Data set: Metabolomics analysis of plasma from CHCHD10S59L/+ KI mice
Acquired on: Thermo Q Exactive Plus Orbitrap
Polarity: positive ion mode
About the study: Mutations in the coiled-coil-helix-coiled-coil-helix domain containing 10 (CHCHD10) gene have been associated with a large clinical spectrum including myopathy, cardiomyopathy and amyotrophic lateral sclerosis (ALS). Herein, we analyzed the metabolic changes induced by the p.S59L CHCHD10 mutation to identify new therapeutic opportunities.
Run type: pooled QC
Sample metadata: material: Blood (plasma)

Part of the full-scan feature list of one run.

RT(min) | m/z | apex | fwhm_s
13.96 | 230.150 | 6.5e5 | 4
13.96 | 60.045 | 5.4e5 | 55
13.96 | 205.082 | 3.7e6 | 4
13.96 | 235.093 | 3.3e6 | 5
13.96 | 204.135 | 1.4e6 | 5
13.96 | 209.093 | 8.0e5 | 4
13.96 | 345.023 | 7.8e5 | 5
13.96 | 157.061 | 9.2e5 | 3
13.97 | 102.055 | 1.6e6 | 1
13.97 | 174.076 | 1.2e6 | 5
13.97 | 219.098 | 7.8e5 | 5
13.98 | 134.045 | 3.4e6 | 6
13.98 | 88.040 | 3.3e6 | 3
13.98 | 397.209 | 1.7e6 | 5
13.98 | 171.077 | 9.9e5 | 4
13.98 | 177.087 | 7.8e5 | 4
13.98 | 191.103 | 5.9e5 | 3
13.98 | 224.129 | 2.4e6 | 3
13.98 | 691.013 | 2.2e6 | 3
13.98 | 348.014 | 1.9e6 | 3
13.98 | 317.208 | 1.3e6 | 4
13.98 | 708.040 | 1.0e6 | 2
13.98 | 300.025 | 9.3e5 | 5
13.98 | 523.855 | 6.5e5 | 2
13.99 | 86.061 | 1.8e6 | 2
13.99 | 60.045 | 8.9e5 | 7
14.00 | 133.069 | 1.6e6 | 2
14.00 | 70.066 | 5.2e5 | 5
14.00 | 88.040 | 3.3e6 | 1
14.00 | 307.114 | 6.5e5 | 3
14.01 | 292.704 | 1.2e6 | 5
14.01 | 292.449 | 6.5e5 | 6
14.02 | 112.076 | 5.6e5 | 18
14.02 | 146.045 | 1.2e6 | 3
14.03 | 203.103 | 4.9e5 | 5
14.03 | 74.061 | 2.0e6 | 6
14.03 | 636.107 | 1.4e6 | 5
14.03 | 293.753 | 9.4e5 | 6
14.03 | 60.044 | 5.4e5 | 5
14.04 | 86.061 | 2.9e6 | 6
